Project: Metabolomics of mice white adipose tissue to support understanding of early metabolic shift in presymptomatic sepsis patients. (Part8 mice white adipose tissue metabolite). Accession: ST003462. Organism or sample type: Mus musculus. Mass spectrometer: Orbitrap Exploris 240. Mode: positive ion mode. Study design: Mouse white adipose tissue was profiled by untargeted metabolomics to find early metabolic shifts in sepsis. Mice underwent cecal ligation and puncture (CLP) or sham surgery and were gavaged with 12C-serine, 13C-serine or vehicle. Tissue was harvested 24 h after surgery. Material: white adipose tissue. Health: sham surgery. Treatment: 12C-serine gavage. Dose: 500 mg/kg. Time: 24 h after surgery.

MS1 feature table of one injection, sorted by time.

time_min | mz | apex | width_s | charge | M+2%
2.92 | 81.954 | 6.0e4 | 145 | - | -
3.03 | 318.792 | 7.6e4 | 114 | - | -
3.06 | 281.899 | 9.9e4 | 114 | - | -
3.14 | 88.076 | 2.3e5 | 19 | - | -
3.19 | 90.948 | 8.5e4 | 133 | - | -
3.30 | 112.051 | 5.8e5 | 3 | 1 | -
3.32 | 139.050 | 5.2e4 | 5 | - | -
3.33 | 244.093 | 3.3e5 | 5 | 1 | -
3.39 | 88.076 | 2.4e5 | 11 | - | -
3.49 | 464.722 | 6.2e4 | 113 | - | -
3.56 | 107.070 | 2.7e5 | 6 | 1 | -
3.56 | 124.097 | 5.7e4 | 6 | - | -
3.57 | 89.060 | 1.5e5 | 8 | - | -
3.58 | 114.091 | 2.5e5 | 95 | - | -
3.59 | 164.948 | 6.3e4 | 143 | - | -
3.63 | 246.862 | 6.7e4 | 203 | - | -
3.68 | 136.062 | 1.6e5 | 7 | - | -
3.69 | 135.969 | 4.3e5 | 142 | - | -
3.69 | 264.873 | 3.3e5 | 147 | 1 | -
3.69 | 136.953 | 7.1e4 | 115 | - | -
3.69 | 87.968 | 5.3e4 | 149 | - | -
3.71 | 88.076 | 2.4e5 | 28 | - | -
3.73 | 186.058 | 5.7e4 | 8 | - | -
3.83 | 132.102 | 1.6e5 | 5 | 1 | -
3.83 | 86.096 | 1.4e5 | 7 | - | -
3.83 | 99.080 | 1.3e5 | 6 | - | -
3.89 | 282.883 | 1.4e5 | 147 | - | -
3.92 | 484.828 | 1.2e5 | 112 | - | -
3.92 | 265.889 | 5.5e4 | 243 | - | -
3.93 | 263.889 | 2.8e5 | 156 | - | -
3.93 | 313.310 | 2.0e5 | 321 | - | -
3.94 | 336.803 | 5.9e4 | 146 | - | -
4.00 | 487.944 | 6.4e4 | 7 | - | -
4.01 | 73.969 | 3.4e5 | 149 | - | -
4.01 | 134.961 | 9.4e4 | 116 | - | -
4.01 | 483.172 | 6.0e4 | 4 | - | -
4.01 | 718.472 | 5.2e4 | 4 | - | -
4.03 | 477.391 | 3.0e5 | 4 | - | -
4.03 | 337.241 | 1.7e5 | 4 | - | -
4.03 | 478.397 | 1.6e5 | 3 | 1 | -
4.03 | 383.247 | 1.4e5 | 4 | - | -
4.03 | 382.239 | 1.3e5 | 4 | - | -
4.03 | 532.317 | 1.1e5 | 3 | 2 | -
4.03 | 618.548 | 1.1e5 | 3 | - | -
4.03 | 164.147 | 1.0e5 | 6 | - | -
4.03 | 531.815 | 9.7e4 | 3 | - | -
4.03 | 813.624 | 8.9e4 | 3 | 1 | -
4.03 | 287.087 | 8.7e4 | 6 | - | -
4.03 | 359.041 | 8.4e4 | 7 | - | -
4.03 | 360.025 | 8.2e4 | 7 | - | -
4.03 | 812.618 | 7.4e4 | 3 | - | -
4.03 | 504.854 | 6.5e4 | 3 | 2 | -
4.03 | 617.541 | 6.0e4 | 3 | - | -
4.03 | 504.353 | 5.9e4 | 3 | - | -
4.03 | 240.094 | 5.7e4 | 6 | - | -
4.03 | 531.315 | 5.5e4 | 3 | - | -
4.03 | 336.235 | 5.3e4 | 4 | - | -
4.04 | 241.083 | 1.2e5 | 6 | - | -
4.04 | 476.384 | 1.2e5 | 4 | - | -
4.04 | 143.162 | 6.7e4 | 6 | - | -
4.06 | 140.152 | 3.0e5 | 6 | - | -
4.06 | 94.147 | 2.0e5 | 6 | - | -
4.10 | 252.144 | 9.4e4 | 21 | 1 | -
4.11 | 168.065 | 6.4e4 | 10 | - | -
4.11 | 150.055 | 5.3e4 | 9 | - | -
4.15 | 176.972 | 2.4e5 | 246 | - | -
4.16 | 69.045 | 4.5e5 | 146 | - | -
4.16 | 88.076 | 2.6e5 | 21 | - | -
4.16 | 114.091 | 2.5e5 | 11 | - | -
4.16 | 79.956 | 1.0e5 | 11 | - | -
4.17 | 162.956 | 2.4e5 | 120 | - | -
4.17 | 163.940 | 1.1e5 | 113 | - | -
4.17 | 381.800 | 5.9e4 | 86 | - | -
4.17 | 94.065 | 5.2e4 | 9 | - | -
4.18 | 132.102 | 3.1e5 | 6 | 1 | -
4.18 | 86.096 | 2.8e5 | 6 | 1 | -
4.19 | 484.828 | 1.2e5 | 11 | 1 | -
4.19 | 462.825 | 1.2e5 | 11 | 1 | 20
4.19 | 470.811 | 7.7e4 | 9 | - | -
4.19 | 467.801 | 7.3e4 | 11 | 1 | -
4.19 | 363.790 | 7.3e4 | 59 | - | -
4.22 | 198.209 | 6.8e4 | 3 | - | -
4.23 | 113.060 | 1.7e5 | 111 | - | -
4.23 | 103.050 | 8.5e4 | 22 | - | -
4.25 | 254.139 | 1.2e5 | 5 | 1 | -
4.26 | 215.994 | 2.7e5 | 5 | - | -
4.26 | 148.977 | 1.9e5 | 78 | - | -
4.26 | 118.966 | 1.8e5 | 46 | - | -
4.26 | 217.992 | 1.2e5 | 5 | - | -
4.26 | 216.978 | 9.4e4 | 5 | - | -
4.28 | 335.006 | 4.9e5 | 3 | 1 | 39
4.28 | 138.043 | 2.7e5 | 4 | - | -
4.28 | 273.084 | 2.1e5 | 3 | - | -
4.28 | 119.959 | 1.8e5 | 18 | - | -
4.28 | 175.002 | 1.6e5 | 3 | - | -
4.28 | 121.954 | 8.1e4 | 298 | - | -
4.29 | 225.126 | 9.2e4 | 8 | - | -
4.29 | 75.969 | 5.6e4 | 54 | - | -
4.31 | 119.959 | 1.6e5 | 14 | - | -
4.33 | 181.026 | 2.6e5 | 3 | - | -
4.34 | 146.118 | 3.9e5 | 7 | 1 | -
4.34 | 93.055 | 5.2e4 | 11 | - | -
4.36 | 189.073 | 4.9e5 | 10 | 1 | -
4.37 | 132.958 | 5.1e5 | 12 | - | -
4.37 | 139.050 | 2.3e5 | 4 | - | -
4.37 | 121.040 | 1.4e5 | 4 | - | -
4.37 | 119.070 | 7.4e4 | 10 | - | -
4.38 | 152.107 | 5.3e5 | 6 | 1 | -
4.38 | 262.128 | 3.9e5 | 3 | - | -
4.38 | 75.044 | 1.0e5 | 11 | - | -
4.38 | 83.060 | 9.8e4 | 29 | - | -
4.38 | 184.118 | 5.4e4 | 9 | - | -
4.39 | 112.051 | 1.6e5 | 6 | - | -
4.40 | 182.081 | 3.2e5 | 4 | - | -
4.40 | 165.055 | 1.6e5 | 4 | - | -
4.40 | 136.076 | 7.5e4 | 4 | - | -
4.40 | 166.086 | 5.2e4 | 6 | - | -
4.43 | 191.972 | 3.1e5 | 150 | - | -
4.45 | 485.811 | 7.7e4 | 46 | - | -
4.46 | 239.248 | 9.7e4 | 3 | - | -
4.47 | 114.066 | 6.4e4 | 12 | - | -
4.49 | 114.091 | 2.9e5 | 19 | - | -
4.50 | 74.060 | 3.4e5 | 10 | - | -
4.51 | 307.083 | 4.7e5 | 3 | 2 | -
4.51 | 613.159 | 2.1e5 | 2 | - | -
4.51 | 126.055 | 5.6e4 | 42 | - | -
4.52 | 200.176 | 1.8e5 | 2 | - | -
4.52 | 102.091 | 1.7e5 | 3 | - | -
4.52 | 203.178 | 1.6e5 | 3 | - | -
4.52 | 431.819 | 9.4e4 | 45 | - | -
4.53 | 261.144 | 3.2e5 | 3 | - | -
4.53 | 282.120 | 2.0e5 | 3 | - | -
4.54 | 102.128 | 9.1e4 | 140 | - | -
4.54 | 511.200 | 6.0e4 | 5 | 2 | -
4.55 | 153.041 | 4.9e5 | 4 | - | -
4.60 | 114.091 | 3.1e5 | 6 | - | -
4.60 | 172.170 | 9.0e4 | 5 | - | -
4.61 | 245.077 | 3.9e5 | 3 | - | -
4.61 | 154.123 | 1.7e5 | 3 | - | -
4.61 | 118.123 | 1.6e5 | 3 | - | -
4.61 | 96.081 | 8.4e4 | 3 | - | -
4.61 | 172.147 | 7.6e4 | 3 | - | -
4.61 | 153.139 | 6.8e4 | 3 | - | -
4.65 | 136.062 | 1.2e5 | 24 | - | -
4.66 | 86.060 | 1.6e5 | 4 | - | -
4.67 | 196.181 | 4.6e5 | 3 | - | -
4.67 | 114.091 | 2.9e5 | 5 | - | -
4.67 | 210.112 | 1.9e5 | 8 | 1 | -
4.67 | 107.070 | 1.7e5 | 25 | - | -
4.68 | 96.044 | 1.5e5 | 22 | - | -
4.72 | 202.004 | 2.4e5 | 3 | - | -
4.72 | 124.053 | 2.0e5 | 3 | - | -
4.72 | 119.959 | 1.8e5 | 31 | - | -
4.72 | 200.074 | 1.5e5 | 3 | - | -
4.72 | 204.002 | 9.7e4 | 3 | - | -
4.73 | 250.144 | 1.8e5 | 8 | 1 | -
4.73 | 159.013 | 1.1e5 | 114 | - | -
4.73 | 173.961 | 8.1e4 | 149 | - | -
4.73 | 295.891 | 6.8e4 | 81 | - | -
4.74 | 252.123 | 1.8e5 | 10 | - | -
4.75 | 135.044 | 6.0e4 | 8 | - | -
4.77 | 89.071 | 7.8e4 | 147 | - | -
4.78 | 267.134 | 1.4e5 | 3 | - | -
4.78 | 198.209 | 1.0e5 | 3 | - | -
4.78 | 230.175 | 7.9e4 | 2 | - | -
4.81 | 236.128 | 3.4e5 | 12 | 1 | -
4.81 | 339.059 | 7.2e4 | 3 | - | -
4.81 | 229.155 | 6.8e4 | 3 | - | -
4.82 | 218.175 | 7.6e4 | 3 | - | -
4.85 | 156.138 | 4.6e5 | 4 | - | -
4.85 | 276.144 | 7.9e4 | 3 | - | -
4.86 | 89.964 | 3.4e5 | 46 | - | -
4.87 | 177.076 | 8.2e4 | 14 | - | -
4.89 | 212.206 | 2.2e5 | 4 | - | -
4.89 | 217.068 | 9.8e4 | 14 | - | -
4.93 | 153.066 | 1.1e5 | 3 | - | -
4.95 | 238.144 | 3.2e5 | 15 | - | -
4.95 | 117.055 | 1.3e5 | 19 | - | -
4.97 | 178.123 | 1.2e5 | 11 | - | -
4.97 | 333.300 | 6.5e4 | 244 | - | -
5.00 | 385.129 | 1.6e5 | 3 | - | -
5.01 | 246.206 | 2.2e5 | 3 | - | -
5.02 | 150.969 | 5.2e5 | 50 | - | -
5.02 | 97.076 | 2.6e5 | 33 | - | -
5.04 | 282.170 | 6.4e4 | 8 | - | -
5.04 | 254.139 | 6.2e4 | 16 | - | -
5.05 | 262.165 | 5.8e5 | 3 | - | -
5.05 | 138.043 | 3.2e5 | 3 | - | -
5.05 | 348.036 | 2.3e5 | 4 | - | -
5.05 | 313.126 | 2.0e5 | 3 | - | -
5.05 | 369.013 | 1.5e5 | 3 | - | -
5.05 | 153.066 | 8.0e4 | 3 | - | -
5.05 | 159.028 | 7.8e4 | 4 | - | -
5.05 | 199.128 | 7.0e4 | 2 | - | -
5.06 | 362.086 | 1.3e5 | 3 | - | -
5.06 | 350.034 | 1.1e5 | 4 | - | -
5.10 | 245.100 | 4.4e5 | 22 | 1 | -
5.11 | 199.180 | 5.0e5 | 7 | 1 | -
5.11 | 83.049 | 5.7e4 | 38 | - | -
5.12 | 306.081 | 2.9e5 | 3 | - | -
5.12 | 246.206 | 1.3e5 | 3 | - | -
5.13 | 271.075 | 9.3e4 | 4 | - | -
5.15 | 173.078 | 2.4e5 | 4 | - | -
5.15 | 187.144 | 1.9e5 | 3 | - | -
5.15 | 133.086 | 1.9e5 | 4 | - | -
5.15 | 348.070 | 5.6e4 | 3 | - | -
5.16 | 168.123 | 1.9e5 | 4 | - | -
5.19 | 485.359 | 3.4e5 | 3 | - | -
5.19 | 236.128 | 2.9e5 | 9 | 1 | -
5.19 | 187.155 | 5.9e4 | 6 | - | -
5.20 | 99.044 | 3.5e5 | 4 | - | -
5.20 | 71.049 | 8.0e4 | 4 | - | -
5.22 | 150.969 | 5.5e5 | 5 | - | -
5.22 | 115.075 | 1.1e5 | 31 | - | -
5.23 | 163.123 | 5.4e4 | 3 | - | -
5.25 | 160.076 | 2.4e5 | 3 | - | -
5.25 | 216.196 | 6.8e4 | 3 | - | -
5.27 | 264.159 | 6.1e4 | 4 | - | -
5.28 | 165.031 | 2.9e5 | 9 | 1 | -
5.29 | 152.057 | 1.3e5 | 6 | - | -
5.29 | 149.081 | 8.5e4 | 37 | - | -
5.30 | 104.963 | 1.9e5 | 138 | - | -
5.30 | 131.070 | 1.3e5 | 24 | - | -
5.30 | 240.144 | 1.2e5 | 7 | - | -
5.31 | 79.956 | 6.0e4 | 25 | - | -
5.34 | 285.083 | 4.4e5 | 4 | - | -
5.34 | 307.065 | 2.1e5 | 3 | - | -
5.34 | 122.096 | 9.4e4 | 8 | - | -
5.34 | 467.801 | 6.3e4 | 26 | - | -
5.35 | 255.207 | 8.0e4 | 2 | - | -
5.38 | 250.144 | 3.1e5 | 6 | 1 | -
5.38 | 220.146 | 1.4e5 | 3 | - | -
5.38 | 278.889 | 5.8e4 | 26 | - | -
5.40 | 276.108 | 1.8e5 | 10 | 1 | -
5.40 | 101.060 | 1.3e5 | 36 | - | -
5.40 | 431.819 | 7.1e4 | 26 | - | -
5.41 | 250.191 | 6.6e4 | 3 | - | -
5.41 | 132.138 | 5.3e4 | 11 | - | -
5.44 | 314.850 | 7.5e4 | 53 | - | -
5.46 | 239.175 | 7.2e4 | 6 | - | -
5.46 | 281.912 | 5.5e4 | 53 | - | -
5.47 | 138.128 | 3.0e5 | 4 | - | -
5.47 | 144.138 | 2.1e5 | 3 | - | -
5.48 | 252.109 | 3.8e5 | 5 | 1 | -
5.48 | 136.062 | 1.3e5 | 11 | - | -
5.49 | 239.149 | 2.4e5 | 3 | - | -
5.49 | 256.175 | 1.8e5 | 3 | - | -
5.49 | 230.183 | 6.1e4 | 313 | - | -
5.50 | 519.916 | 5.3e4 | 6 | - | -
5.51 | 600.770 | 5.5e5 | 3 | 2 | -
5.51 | 138.093 | 4.8e5 | 3 | - | -
5.51 | 628.233 | 4.1e5 | 3 | 2 | -
5.51 | 973.483 | 3.7e5 | 3 | 1 | -
5.51 | 600.273 | 3.0e5 | 2 | - | -
5.51 | 258.089 | 1.7e5 | 3 | - | -
5.51 | 437.162 | 1.6e5 | 2 | - | -
5.51 | 98.099 | 1.4e5 | 3 | - | -
5.51 | 272.066 | 1.3e5 | 3 | - | -
5.51 | 170.160 | 1.3e5 | 3 | - | -
5.51 | 108.086 | 1.3e5 | 3 | - | -
5.51 | 537.130 | 1.0e5 | 3 | - | -
5.51 | 714.797 | 9.9e4 | 2 | - | -
5.51 | 391.996 | 8.9e4 | 5 | - | -
5.51 | 212.092 | 8.7e4 | 3 | - | -
5.51 | 82.070 | 7.4e4 | 3 | - | -
5.51 | 273.064 | 6.8e4 | 3 | - | -
5.51 | 406.012 | 6.6e4 | 5 | - | -
5.51 | 154.123 | 5.8e4 | 30 | - | -
5.53 | 823.343 | 6.0e5 | 3 | 1 | -
5.53 | 687.333 | 5.8e5 | 3 | 2 | -
5.53 | 611.761 | 5.5e5 | 3 | - | -
5.53 | 175.134 | 5.4e5 | 3 | - | -
5.53 | 558.341 | 4.9e5 | 3 | - | -
5.53 | 801.361 | 4.7e5 | 3 | - | -
5.53 | 793.374 | 4.6e5 | 3 | - | -
5.53 | 479.763 | 4.3e5 | 3 | - | -
5.53 | 811.850 | 3.7e5 | 3 | 2 | -
5.53 | 595.288 | 3.3e5 | 3 | - | -
5.53 | 709.315 | 3.3e5 | 3 | - | -
5.53 | 611.261 | 3.3e5 | 3 | - | -
5.53 | 698.324 | 3.2e5 | 3 | 2 | -
5.53 | 679.348 | 3.1e5 | 3 | 2 | -
5.53 | 109.092 | 2.8e5 | 3 | - | -
5.53 | 800.359 | 2.8e5 | 3 | - | -
5.53 | 745.429 | 2.7e5 | 3 | - | -
5.53 | 446.182 | 2.6e5 | 3 | - | -
5.53 | 195.112 | 2.5e5 | 3 | - | -
5.53 | 686.832 | 2.4e5 | 3 | - | -
5.53 | 768.417 | 2.4e5 | 3 | - | -
5.53 | 136.081 | 2.3e5 | 3 | - | -
5.53 | 400.177 | 2.1e5 | 3 | - | -
5.53 | 129.128 | 2.1e5 | 3 | - | -
5.53 | 822.344 | 2.0e5 | 3 | - | -
5.53 | 113.087 | 2.0e5 | 3 | - | -
5.53 | 423.167 | 1.9e5 | 3 | - | -
5.53 | 291.064 | 1.8e5 | 3 | - | -
5.53 | 155.097 | 1.8e5 | 3 | - | -
5.53 | 697.824 | 1.7e5 | 3 | - | -
5.53 | 773.394 | 1.7e5 | 3 | - | -
5.53 | 674.238 | 1.6e5 | 3 | - | -
5.53 | 699.830 | 1.6e5 | 3 | - | -
5.53 | 315.064 | 1.5e5 | 3 | - | -
5.53 | 385.213 | 1.5e5 | 3 | - | -
5.53 | 110.098 | 1.5e5 | 3 | - | -
5.53 | 149.961 | 1.4e5 | 119 | - | -
5.53 | 573.807 | 1.4e5 | 3 | - | -
5.53 | 273.054 | 1.3e5 | 3 | - | -
5.53 | 112.081 | 1.3e5 | 3 | - | -
5.53 | 784.887 | 1.3e5 | 3 | - | -
5.53 | 305.079 | 1.1e5 | 3 | - | -
5.53 | 130.963 | 1.1e5 | 87 | - | -
5.53 | 584.297 | 1.1e5 | 3 | 2 | -
5.53 | 972.480 | 1.1e5 | 3 | - | -
5.53 | 296.043 | 1.0e5 | 5 | - | -
5.53 | 627.234 | 9.3e4 | 3 | - | -
5.53 | 686.334 | 9.2e4 | 3 | - | -
5.53 | 664.172 | 8.5e4 | 3 | - | -
5.53 | 610.760 | 8.3e4 | 3 | - | -
5.53 | 183.058 | 8.1e4 | 3 | - | -
5.53 | 551.146 | 8.0e4 | 3 | - | -
5.53 | 278.057 | 7.5e4 | 3 | - | -
5.53 | 218.100 | 7.2e4 | 3 | - | -
5.53 | 148.973 | 6.0e4 | 21 | - | -
5.53 | 685.833 | 6.0e4 | 3 | - | -
5.53 | 405.004 | 5.2e4 | 5 | - | -
5.54 | 232.154 | 4.2e5 | 3 | - | -
5.54 | 172.124 | 2.2e5 | 3 | - | -
5.54 | 225.196 | 1.8e5 | 4 | - | -
5.54 | 264.032 | 5.6e4 | 4 | - | -
5.56 | 209.102 | 3.6e5 | 4 | 1 | -
5.56 | 100.076 | 2.2e5 | 34 | - | -
5.56 | 265.080 | 1.2e5 | 3 | - | -
5.56 | 127.050 | 5.9e4 | 4 | - | -
5.57 | 120.081 | 6.0e5 | 3 | 1 | -
5.57 | 163.096 | 1.1e5 | 3 | - | -
5.57 | 231.084 | 8.8e4 | 3 | - | -
5.58 | 208.133 | 2.8e5 | 5 | 1 | -
5.58 | 184.170 | 1.2e5 | 3 | - | -
5.58 | 247.115 | 7.4e4 | 4 | - | -
5.59 | 384.772 | 5.7e5 | 3 | 2 | -
5.59 | 256.850 | 1.2e5 | 3 | - | -
5.61 | 300.217 | 4.1e5 | 3 | - | -
5.61 | 221.170 | 4.0e5 | 3 | - | -
5.62 | 222.149 | 2.4e5 | 4 | 1 | -
5.62 | 241.155 | 5.7e4 | 7 | - | -
5.63 | 359.104 | 3.6e5 | 3 | - | -
5.63 | 264.159 | 1.4e5 | 3 | - | -
5.63 | 271.201 | 5.5e4 | 2 | - | -
5.64 | 467.348 | 1.1e5 | 3 | - | -
5.64 | 136.112 | 8.8e4 | 9 | - | -
5.64 | 234.178 | 7.8e4 | 3 | - | -
5.66 | 220.064 | 1.0e5 | 3 | - | -
5.66 | 180.102 | 7.4e4 | 8 | - | -
5.67 | 217.105 | 4.3e5 | 3 | - | -
5.67 | 177.112 | 4.2e5 | 3 | - | -
5.67 | 107.070 | 2.5e5 | 6 | - | -
5.67 | 212.149 | 1.1e5 | 3 | - | -
5.67 | 127.075 | 9.6e4 | 6 | - | -
5.67 | 431.819 | 5.4e4 | 25 | - | -
5.69 | 241.215 | 2.0e5 | 3 | - | -
5.71 | 318.191 | 1.0e5 | 4 | - | -
5.71 | 114.066 | 7.6e4 | 81 | - | -
5.71 | 201.110 | 6.2e4 | 4 | - | -
5.73 | 264.873 | 2.0e5 | 65 | - | -
5.73 | 263.889 | 1.5e5 | 65 | - | -
5.73 | 484.828 | 6.4e4 | 26 | - | -
5.75 | 250.144 | 9.0e4 | 9 | - | -
5.75 | 179.091 | 6.0e4 | 5 | - | -
5.75 | 73.028 | 5.5e4 | 14 | - | -
5.76 | 300.202 | 3.5e5 | 3 | - | -
5.76 | 293.191 | 2.6e5 | 3 | - | -
5.76 | 585.375 | 1.8e5 | 3 | - | -
5.76 | 283.175 | 1.8e5 | 3 | - | -
5.76 | 264.188 | 1.5e5 | 3 | - | -
5.77 | 346.222 | 2.2e5 | 3 | - | -
5.78 | 664.786 | 1.2e5 | 4 | 2 | -
5.78 | 175.036 | 5.6e4 | 65 | - | -
5.79 | 202.107 | 2.9e5 | 4 | - | -
5.79 | 90.055 | 1.9e5 | 4 | - | -
5.79 | 265.196 | 1.2e5 | 3 | - | -
5.79 | 184.097 | 1.1e5 | 4 | - | -
5.81 | 269.159 | 5.4e5 | 5 | 1 | -
5.81 | 240.079 | 1.8e5 | 3 | - | -
5.83 | 234.178 | 3.0e5 | 3 | - | -
5.83 | 193.138 | 2.6e5 | 3 | - | -
5.83 | 196.170 | 2.5e5 | 5 | 1 | -
5.83 | 467.348 | 1.7e5 | 3 | - | -
5.84 | 206.139 | 1.8e5 | 5 | - | -
5.84 | 254.094 | 1.5e5 | 2 | - | -
5.84 | 165.112 | 8.6e4 | 6 | - | -
5.87 | 167.091 | 1.9e5 | 67 | - | -
5.87 | 285.217 | 6.6e4 | 4 | - | -
5.87 | 485.811 | 5.6e4 | 44 | - | -
5.87 | 137.970 | 5.5e4 | 59 | - | -
5.88 | 115.039 | 3.3e5 | 3 | - | -
5.88 | 281.912 | 5.5e4 | 65 | - | -
5.89 | 252.109 | 1.7e5 | 4 | - | -
5.89 | 362.759 | 8.1e4 | 3 | - | -
5.90 | 333.300 | 7.6e4 | 65 | - | -
5.91 | 269.159 | 4.2e5 | 3 | - | -
